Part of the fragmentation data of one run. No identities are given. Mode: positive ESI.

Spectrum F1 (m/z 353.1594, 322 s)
353.1579	901
335.1485	999
317.1380	783
307.1534	528
299.1270	334
289.1427	936
275.1271	317
271.1325	635
261.1480	327
252.1304	382
247.1321	330
243.1378	506
229.1221	445
215.1066	316
201.1271	371
187.1115	380
173.0959	341
161.0961	338
159.1165	355
157.1012	315
119.0854	367
109.0647	370

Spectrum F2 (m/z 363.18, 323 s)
345.1715	999
345.1331	782
327.1596	695
317.1746	526
317.1381	722
299.1635	730
299.1271	673
285.1477	407
281.1530	451
271.1329	621
257.1537	382
243.1372	396
229.1220	437
225.1265	379
215.1064	404
211.1118	387
197.1324	382
173.0956	384
157.1010	429
107.0854	387
95.0854	400
93.0699	421

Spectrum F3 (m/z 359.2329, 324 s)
359.2329	999
341.1367	57
205.1334	623
196.1333	106
178.1226	76
176.1066	136
164.1068	169
161.0960	191
160.1117	71
149.0960	246
146.0960	78
135.0802	179
133.1010	191
122.0962	138
121.1008	90
119.0853	70
107.0854	162
105.0697	88
97.0647	61
95.0855	94
93.0698	82
85.0396	75

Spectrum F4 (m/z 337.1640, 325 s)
337.1640	999
319.1538	954
319.1169	275
301.1429	599
291.1588	400
277.1432	281
273.1480	654
273.1124	315
255.1374	342
245.1535	299
245.1161	257
231.1374	275
217.1222	274
213.1265	258
199.1115	267
175.1117	287
173.0958	261
171.1166	310
157.1011	248
145.1012	305
119.0855	259
107.0855	254

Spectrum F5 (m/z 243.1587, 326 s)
207.1377	144
189.1271	49
179.1063	41
167.1064	58
155.1064	999
149.0959	191
147.1167	92
141.0907	103
137.0960	68
125.0958	47
123.1165	49
123.0802	306
121.1010	144
119.0854	53
113.0959	428
109.1011	47
109.0646	41
107.0854	158
97.0647	282
95.0854	161
93.0698	61

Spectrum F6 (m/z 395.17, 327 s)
377.1573	999
359.1489	943
349.1652	357
341.1378	402
331.1536	777
317.1384	350
313.1425	781
289.1425	405
285.1479	644
271.1325	450
267.1375	489
243.1374	409
229.1220	406
225.1266	363
203.1055	343
173.0956	400
161.0961	359
157.1013	367
145.1010	367
109.0646	430
107.0853	410
93.0698	370

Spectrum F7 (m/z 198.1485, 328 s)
198.1485	999
180.1380	632
170.1537	27
152.1432	207
138.0909	30
137.0958	26
110.0963	53
109.1010	44

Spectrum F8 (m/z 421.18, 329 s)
403.1779	999
403.1365	353
385.1638	656
375.1832	444
367.1540	412
357.1700	864
339.1593	935
311.1634	542
297.1483	454
269.1506	406
217.1773	489
211.1130	408
201.0914	347
187.1118	347
171.1169	380
161.0956	375
157.1014	416
121.0647	359
119.0854	477
109.0646	408
107.0853	399
93.0697	362

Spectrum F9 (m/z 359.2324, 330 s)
359.2327	999
256.2266	140
251.1393	56
205.1334	723
196.1330	117
188.1066	56
178.1223	94
176.1066	139
164.1067	185
161.0959	210
160.1118	77
149.0959	266
146.0962	83
135.0802	179
133.1010	203
125.0707	52
122.0962	167
121.1009	63
107.0853	155
105.0697	69
93.0697	65
85.0396	92

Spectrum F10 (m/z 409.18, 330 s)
391.1740	762
391.1365	514
373.1642	999
363.1417	462
355.1531	588
345.1696	831
345.1329	697
327.1585	904
317.1380	502
299.1632	766
299.1266	490
285.1481	523
267.1375	519
257.1174	455
239.1433	463
161.0958	569
157.1005	501
123.0804	550
119.0853	514
109.0647	545
107.0856	525
95.0492	620

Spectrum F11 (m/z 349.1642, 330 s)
349.1642	999
331.1540	637
313.1426	356
303.1586	400
303.1217	180
285.1480	495
285.1123	205
271.1325	194
267.1375	247
257.1530	291
257.1160	199
243.1371	277
229.1222	226
211.1117	172
197.1322	179
187.1111	177
173.0956	178
171.1172	175
159.1167	177
159.0802	173
157.1008	256
109.0648	180

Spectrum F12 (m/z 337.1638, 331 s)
337.1638	999
319.1537	889
319.1175	261
301.1431	573
291.1587	393
277.1429	243
273.1480	581
259.1329	311
255.1373	310
245.1530	335
231.1374	367
227.1428	244
217.1215	295
213.1271	285
185.1317	242
173.0959	234
171.1165	275
159.1166	250
157.1009	247
147.0801	233
145.1010	243
135.0803	237

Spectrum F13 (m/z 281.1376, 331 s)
281.1376	999
266.0234	279
264.2314	282
263.1637	267
263.1277	580
245.1166	198
235.1324	354
221.1170	188
217.1222	344
207.0649	183
203.1062	199
197.0806	597
189.1266	178
179.0701	714
175.1116	268
171.1166	133
161.0959	184
151.0752	352
133.1010	182
119.0853	163
109.0647	138
107.0855	143

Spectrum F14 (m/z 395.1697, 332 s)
395.1650	910
377.1588	903
359.1483	831
349.1647	486
341.1379	370
331.1530	999
313.1424	784
303.1585	413
289.1427	338
285.1479	585
271.1325	396
267.1372	431
243.1373	347
229.1219	365
225.1273	356
173.0958	397
161.0959	341
157.1009	372
151.0751	342
145.1010	313
119.0854	328
107.0854	334

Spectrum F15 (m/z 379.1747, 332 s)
379.1740	999
361.1647	682
361.1261	208
343.1538	490
333.1703	262
333.1324	203
325.1425	187
315.1583	503
315.1221	224
301.1427	244
297.1479	364
287.1635	208
273.1482	202
269.1532	293
255.1368	258
241.1218	207
227.1429	196
207.1566	218
199.1108	218
173.0959	200
157.1009	193
109.0647	188

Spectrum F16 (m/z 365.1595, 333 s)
365.1581	999
347.2333	409
347.1852	333
347.1488	688
329.1743	335
329.1374	463
319.1537	463
301.1789	230
301.1428	590
287.1277	227
283.1683	230
283.1321	363
273.1481	270
259.1324	282
255.1376	339
241.1221	239
213.1273	245
173.0957	250
171.1165	239
157.1012	250
135.0802	368
119.0853	230

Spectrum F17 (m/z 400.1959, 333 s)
383.1703	427
365.1591	999
365.1213	185
351.1437	162
347.1856	227
347.1483	671
337.1642	403
337.1267	156
329.1741	162
329.1377	292
319.1534	637
319.1167	198
305.1371	219
301.1428	445
291.1586	201
287.1266	171
283.1325	209
273.1478	340
259.1323	180
255.1380	181
215.1665	661
200.1426	307

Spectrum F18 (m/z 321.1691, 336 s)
321.1698	999
303.1589	970
303.1240	445
285.1483	468
275.1643	296
275.1284	297
261.1472	313
257.1536	485
257.1176	307
243.1378	328
229.1225	388
219.1019	290
215.1426	302
215.1063	269
187.1119	289
175.1115	290
173.0961	312
171.1165	270
159.1167	272
159.0803	292
157.1013	311
145.1010	265

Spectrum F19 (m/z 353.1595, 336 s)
353.1550	871
335.1488	915
318.1405	333
317.1744	344
317.1381	968
307.1526	559
299.1271	338
293.1377	315
289.1431	999
275.1285	423
271.1329	664
261.1487	339
247.1330	383
243.1375	502
229.1225	483
201.1273	421
187.1115	386
159.1168	395
157.1011	355
145.1011	352
109.0649	356
95.0491	316

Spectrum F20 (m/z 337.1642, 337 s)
337.1634	999
319.1538	889
319.1175	311
301.1429	598
291.1584	422
277.1421	284
273.1482	617
259.1331	300
255.1378	441
245.1536	331
231.1379	381
217.1216	305
213.1269	290
203.1059	262
185.1326	267
175.1117	251
171.1166	289
161.0958	253
157.1009	275
145.1011	302
119.0855	260
109.0648	252

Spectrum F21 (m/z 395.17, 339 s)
377.1574	999
359.1483	859
349.1645	492
341.1379	428
331.1538	909
317.1378	350
313.1426	844
285.1482	649
271.1324	378
267.1375	358
243.1377	381
229.1219	344
225.1282	317
187.1114	336
161.0959	324
159.1168	357
145.1010	392
135.0803	381
133.1012	341
119.0857	324
109.0650	434
107.0857	311

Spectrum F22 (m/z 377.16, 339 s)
377.1580	999
359.1870	200
359.1489	359
341.1750	171
341.1378	230
331.1536	278
317.1379	148
313.1790	141
313.1426	393
295.1679	152
295.1317	176
285.1483	230
271.1327	160
269.1532	134
267.1376	191
253.1228	140
243.1375	141
225.1275	172
173.0966	154
157.1011	137
131.0855	131
107.0855	145

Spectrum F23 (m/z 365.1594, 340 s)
365.1578	999
347.1865	395
347.1485	771
329.1744	320
329.1376	435
319.1536	472
301.1430	851
287.1273	270
283.1327	412
273.1484	360
259.1328	284
255.1377	381
241.1220	287
213.1276	269
187.1122	266
171.1165	269
161.0961	266
157.1008	326
135.0804	617
119.0855	309
109.0648	298
107.0855	354

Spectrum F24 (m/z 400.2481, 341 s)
400.2482	999
383.1713	37
365.1593	96
351.1432	16
347.1859	20
347.1488	71
337.1643	37
329.1381	28
319.1537	57
305.1376	18
301.1432	49
291.1583	19
283.1324	19
273.1483	33
259.1330	19
255.1376	18
215.1668	304
214.1588	61
212.1432	16
200.1432	125
187.1345	16
144.0805	17

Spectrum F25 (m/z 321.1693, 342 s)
321.1696	999
303.1590	862
303.1236	363
289.1534	441
285.1482	486
275.1641	415
275.1281	309
261.1485	546
257.1536	472
245.1165	310
243.1372	347
229.1208	262
219.1012	287
217.1222	263
215.1425	269
187.1117	293
173.0958	299
159.1166	261
157.1011	252
145.1009	301
119.0855	248
107.0855	244

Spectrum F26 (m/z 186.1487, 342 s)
186.1487	999
154.1225	349
137.0960	969
136.1120	90
134.0963	161
119.0855	518
112.1120	64
109.1011	821
100.0756	44
95.0854	771
93.0698	226
91.0542	241
81.0700	59
79.0543	42

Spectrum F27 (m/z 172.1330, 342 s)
155.1065	147
137.0960	67
119.0854	80
109.1011	999
95.0855	69
83.0856	50
81.0700	53

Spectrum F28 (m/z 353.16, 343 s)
353.1559	759
335.1486	966
317.1743	470
317.1378	951
307.1532	489
289.1432	999
275.1274	825
271.1327	586
261.1475	385
247.1318	408
243.1377	503
233.0810	516
229.1226	480
215.1066	352
201.1271	393
187.1116	390
173.0960	392
159.1170	406
145.1012	340
135.0802	337
109.0647	391
107.0855	363

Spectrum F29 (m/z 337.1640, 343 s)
337.1640	999
319.1539	775
301.1429	557
291.1587	334
277.1437	256
273.1480	661
259.1329	301
255.1374	415
245.1535	308
245.1166	236
231.1373	297
227.1429	272
217.1217	286
213.1274	291
187.1118	249
173.0958	261
171.1168	245
157.1010	265
145.1010	246
121.0645	226
119.0854	242
107.0854	230

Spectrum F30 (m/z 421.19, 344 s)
421.1872	999
403.2620	177
403.1756	410
385.1642	262
377.1935	137
367.1517	202
357.1700	295
357.1316	141
339.1594	200
311.1640	173
297.1485	167
229.1215	148
189.0910	137
177.0910	167
157.1007	150
149.0957	152
145.1013	137
123.0804	145
119.0858	150
109.0648	167
107.0852	166
95.0492	146

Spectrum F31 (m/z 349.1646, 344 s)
349.1645	999
331.1905	251
331.1539	799
331.1176	198
313.1429	397
303.1588	454
285.1481	545
271.1321	214
267.1380	235
257.1533	341
257.1167	195
243.1374	342
239.1432	225
225.1280	215
187.1117	200
185.1321	197
183.1168	217
171.1166	248
157.1011	250
145.1011	208
119.0856	217
105.0700	212

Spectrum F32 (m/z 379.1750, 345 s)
379.1739	999
361.1649	513
343.1537	365
333.1703	214
325.1433	162
315.1584	409
301.1431	165
297.1479	321
287.1635	197
273.1476	154
269.1538	217
255.1378	197
241.1222	137
229.1218	135
187.1119	158
173.0958	164
171.1162	160
145.1012	160
123.0803	142
119.0855	152
107.0853	135
93.0698	148

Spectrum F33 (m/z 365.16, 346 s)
365.1577	999
347.1851	364
347.1484	606
329.1748	294
329.1376	408
319.1536	437
301.1790	234
301.1430	586
283.1326	360
273.1480	362
259.1317	277
255.1375	344
241.1221	286
187.1112	245
171.1166	276
161.0959	261
159.1167	242
157.1008	291
135.0803	519
133.1008	230
119.0854	233
107.0855	298

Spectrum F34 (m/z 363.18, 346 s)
363.1801	999
345.1696	563
345.1331	306
327.1589	398
317.1748	273
317.1384	232
299.1638	391
299.1274	276
281.1530	201
271.1679	209
271.1329	217
257.1535	213
253.1223	171
239.1438	187
171.1172	174
161.0958	171
157.1011	187
145.1012	210
133.1007	164
119.0855	184
109.0649	182
107.0856	165

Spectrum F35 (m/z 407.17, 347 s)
407.1675	999
389.1972	344
389.1549	465
371.1905	248
371.1432	280
361.1651	264
343.1909	226
343.1537	452
325.1794	289
325.1428	316
315.1587	257
297.1484	302
283.1322	246
269.1527	219
255.1377	254
173.0957	215
161.0957	217
135.0800	209
121.0646	208
119.0855	276
109.0650	254
107.0854	223

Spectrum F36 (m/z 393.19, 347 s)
393.1911	999
375.1809	470
375.1420	429
357.1700	400
357.1317	277
347.1485	281
339.1593	262
329.1750	496
329.1375	383
311.1636	367
311.1269	274
269.1520	238
269.1168	273
255.1377	238
241.1225	273
187.1114	241
171.1171	258
161.0958	255
119.0855	308
109.0647	258
107.0854	242
105.0696	247

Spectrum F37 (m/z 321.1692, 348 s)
321.1695	999
303.1584	705
303.1230	232
285.1483	383
275.1638	391
275.1278	283
261.1484	199
257.1536	416
257.1177	287
245.1166	200
243.1395	268
229.1223	281
217.1224	225
215.1432	200
215.1072	282
187.1116	256
173.0958	227
171.1167	290
159.1169	205
157.1012	239
119.0854	232
109.0646	248

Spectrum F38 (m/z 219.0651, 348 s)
219.0650	178
205.0493	108
187.0388	228
175.0753	999
160.0518	314
159.1166	54
159.0439	104
145.1010	72
143.0491	124
91.0541	48

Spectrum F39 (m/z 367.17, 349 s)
367.1681	646
350.1657	436
349.1650	910
349.1269	391
331.1537	946
321.1694	479
313.1428	431
303.1586	999
303.1223	439
285.1481	755
257.1531	450
243.1379	415
187.1115	368
159.1167	368
145.1010	361
133.1011	392
131.1178	723
119.0855	429
114.0913	787
109.0647	491
107.0856	360
95.0855	358

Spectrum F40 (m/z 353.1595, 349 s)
353.1576	774
335.1847	373
335.1487	999
317.1740	503
317.1378	775
307.1528	576
289.1428	912
275.1276	391
271.1324	661
261.1480	482
247.1319	413
243.1377	627
229.1223	517
187.1116	413
173.0953	413
171.1168	388
161.0961	375
159.1169	381
157.1014	393
145.1008	389
123.0806	379
109.0646	393

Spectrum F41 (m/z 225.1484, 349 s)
225.1481	760
207.1378	999
207.1030	141
179.1065	256
169.0860	139
167.1065	155
165.0909	219
161.0956	117
151.0753	237
149.0960	245
137.0959	112
133.1010	126
125.0596	139
123.1167	667
123.0803	230
121.1011	201
119.0854	174
109.1011	126
109.0647	145
107.0854	191
95.0854	135
85.0284	878

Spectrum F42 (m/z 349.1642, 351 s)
349.1646	999
331.1903	255
331.1538	762
313.1802	211
313.1425	432
303.1587	450
289.1430	212
285.1482	541
267.1375	253
257.1532	274
243.1382	271
239.1425	202
229.1224	206
225.1268	219
211.1120	209
197.1321	213
187.1115	200
185.1318	202
183.1166	199
159.1167	201
157.1011	234
105.0697	207

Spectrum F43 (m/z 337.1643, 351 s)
337.1635	999
319.1537	797
301.1428	683
291.1585	427
277.1429	287
273.1479	738
259.1320	346
255.1381	399
245.1533	301
231.1377	342
227.1427	261
213.1269	269
199.1116	240
187.1115	247
185.1320	272
171.1170	253
161.0959	258
159.1166	234
145.1007	284
109.0648	249
107.0853	251
93.0698	247

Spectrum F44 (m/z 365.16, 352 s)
365.1575	999
347.1857	437
347.1483	750
329.1741	423
329.1379	488
319.1534	539
301.1792	350
301.1427	776
283.1326	378
273.1483	393
259.1325	315
255.1377	416
241.1223	399
213.1272	315
203.1060	292
171.1164	311
145.1011	351
135.0802	609
119.0854	328
107.0853	400
95.0854	290
93.0698	305

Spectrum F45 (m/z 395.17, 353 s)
377.1577	999
359.1483	687
349.1644	463
341.1375	316
331.1912	327
331.1533	700
313.1426	595
303.1590	397
299.1271	322
285.1481	524
271.1328	336
243.1382	400
229.1227	357
225.1287	302
215.1069	310
159.1166	311
157.1010	413
145.1011	337
133.1013	313
119.0854	404
109.0646	300
107.0854	342

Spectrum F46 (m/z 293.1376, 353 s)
293.1379	999
275.1639	322
275.1280	614
257.1533	184
257.1160	220
247.1322	548
233.1168	297
229.1223	434
215.1065	246
205.1227	235
201.1273	299
187.1117	341
173.1322	196
173.0961	248
161.0959	198
159.1168	283
145.1011	264
135.0804	200
123.0804	180
119.0854	230
109.0648	197
107.0854	200

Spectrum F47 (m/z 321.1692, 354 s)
321.1692	999
303.1588	856
303.1231	235
285.1483	433
275.1636	342
275.1276	241
261.1485	251
257.1536	467
257.1173	243
243.1376	364
229.1223	215
215.1433	217
201.1271	215
187.1116	193
183.1166	190
173.0959	236
171.1169	248
159.1171	214
157.1010	211
145.1010	216
119.0855	189
109.0648	191

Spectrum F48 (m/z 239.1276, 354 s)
239.1272	999
221.1171	360
203.1062	123
197.1170	262
193.1221	494
193.0859	369
179.1065	210
175.1115	226
161.0958	148
151.0753	107
147.1166	123
141.0544	111
137.0598	146
135.1165	107
135.0803	154
133.1010	139
123.0803	94
119.0854	114
109.1011	110
109.0649	89
107.0854	176
105.0698	85

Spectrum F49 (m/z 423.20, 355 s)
423.2049	999
405.1970	474
405.1527	302
387.1800	370
359.1883	336
359.1440	324
341.1721	327
341.1416	349
313.1427	310
299.1641	274
267.1375	247
187.1115	252
173.0962	252
161.0962	300
157.1015	246
135.0805	257
133.1012	278
123.0803	234
121.0647	253
109.0647	313
107.0853	257
95.0854	274

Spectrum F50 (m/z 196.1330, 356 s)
196.1330	864
178.1225	999
164.0704	127
150.0910	110
113.9636	49

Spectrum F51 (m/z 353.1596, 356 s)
353.1572	877
335.1479	999
335.1062	654
317.1742	604
317.1379	928
307.1536	487
289.1428	958
271.1650	400
271.1337	563
261.1484	417
247.1319	449
243.1380	630
229.1225	545
215.1071	405
187.1116	403
161.0963	431
159.1166	432
133.1011	400
123.0804	458
119.0854	418
109.0648	504
107.0854	406

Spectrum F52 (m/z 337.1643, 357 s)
337.1641	938
319.1536	999
301.1430	603
291.1588	493
273.1481	628
259.1322	331
255.1376	384
245.1538	359
231.1380	375
227.1433	276
213.1271	323
187.1117	278
185.1326	298
175.1119	273
171.1165	370
161.0961	304
159.1168	281
157.1009	344
145.1012	301
119.0854	280
109.0647	280
107.0855	267

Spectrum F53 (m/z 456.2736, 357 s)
456.2737	999
438.2635	688
421.1900	56
420.2535	182
403.1760	62
402.2427	78
375.1832	42
357.1697	43
274.1797	129
258.1849	275
163.0747	29
110.0963	34

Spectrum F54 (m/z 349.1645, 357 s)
349.1636	999
331.1898	227
331.1537	677
313.1426	372
303.1588	468
285.1481	566
271.1334	182
267.1378	245
257.1536	286
243.1375	232
239.1428	198
229.1224	219
201.1273	185
197.1326	216
183.1165	242
171.1166	236
159.1166	195
157.1009	218
145.1013	229
131.0856	187
119.0855	230
107.0854	189

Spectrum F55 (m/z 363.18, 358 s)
363.1801	999
345.1703	523
345.1327	326
327.1591	433
327.1223	184
317.1754	227
317.1388	246
299.1640	464
299.1278	251
285.1488	214
281.1536	222
271.1330	194
257.1529	196
229.1224	199
225.1275	185
185.1321	179
173.0961	186
171.1166	224
157.1010	257
145.1012	213
121.0650	181
119.0853	172

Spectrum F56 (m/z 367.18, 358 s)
350.1664	351
349.1642	999
332.1554	396
331.1534	853
321.1696	431
313.1424	334
303.1586	901
303.1223	351
289.1431	329
285.1479	741
257.1534	617
243.1373	438
229.1221	413
201.1269	342
173.0959	355
171.1167	355
159.1168	322
145.1010	474
133.1010	340
123.0805	324
119.0854	368
109.0648	368

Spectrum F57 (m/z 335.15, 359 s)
335.1471	999
317.1745	352
317.1386	479
299.1634	262
299.1270	269
289.1429	386
271.1686	256
271.1327	430
243.1376	312
229.1226	220
225.1273	184
215.1424	200
215.1065	179
187.1117	220
183.1168	176
173.0961	189
171.1165	196
161.0958	192
159.1169	191
157.1010	223
145.1010	179
107.0853	207

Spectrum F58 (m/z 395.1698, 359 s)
377.2026	449
377.1549	917
359.1866	417
359.1483	919
349.1643	601
341.1381	453
331.1537	999
313.1429	749
303.1587	561
285.1481	577
271.1323	401
267.1368	384
243.1373	416
229.1218	378
187.1123	408
173.0959	417
157.1014	395
135.0806	510
123.0803	417
119.0855	392
109.0647	532
107.0855	451

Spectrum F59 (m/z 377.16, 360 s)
377.1571	999
359.1864	115
359.1483	167
341.1752	91
341.1397	114
331.1537	138
313.1790	76
313.1432	146
295.1329	77
285.1489	99
271.1325	78
267.1378	79
253.1220	73
243.1386	75
173.0959	73
171.1172	77
157.1013	76
145.1012	79
133.1010	71
119.0854	81
109.0646	71
107.0853	83

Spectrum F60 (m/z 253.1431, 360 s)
253.1428	769
235.1327	999
217.1222	519
207.1378	896
193.1222	307
189.1273	251
175.1116	154
171.1169	81
161.0961	85
151.1116	157
151.0752	156
147.1168	110
139.0753	100
133.1010	94
125.0960	80
123.0804	150
119.0855	114
111.0803	115
107.0854	90
97.0647	229
95.0854	98
93.0698	136

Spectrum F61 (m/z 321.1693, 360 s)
321.1688	999
303.1584	803
303.1228	201
285.1481	398
275.1639	297
275.1277	188
261.1503	215
257.1535	383
243.1389	356
229.1221	200
219.1012	182
201.1275	220
175.1115	186
173.0960	203
171.1166	189
161.0959	207
159.1168	196
157.1012	206
151.0753	235
145.1010	247
119.0855	202
107.0855	188

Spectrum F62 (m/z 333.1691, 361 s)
333.1691	999
315.1586	797
315.1225	295
297.1475	299
287.1640	334
273.1478	189
269.1532	431
269.1171	192
241.1583	202
241.1224	208
227.1421	219
213.1272	199
209.1326	184
199.1117	210
187.1118	193
185.1322	187
171.1166	240
159.1168	224
157.1008	215
119.0853	215
109.0649	196
107.0854	223

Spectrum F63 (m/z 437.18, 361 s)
419.1613	999
401.1980	610
401.1520	945
391.1752	718
383.1844	527
373.2063	643
373.1591	894
355.1909	599
355.1538	734
211.1114	566
203.1064	587
187.1093	895
161.0960	603
143.1176	703
133.1010	688
123.0803	705
119.0854	544
109.0645	738
107.0854	613
95.0854	544
91.0540	559
84.0807	524
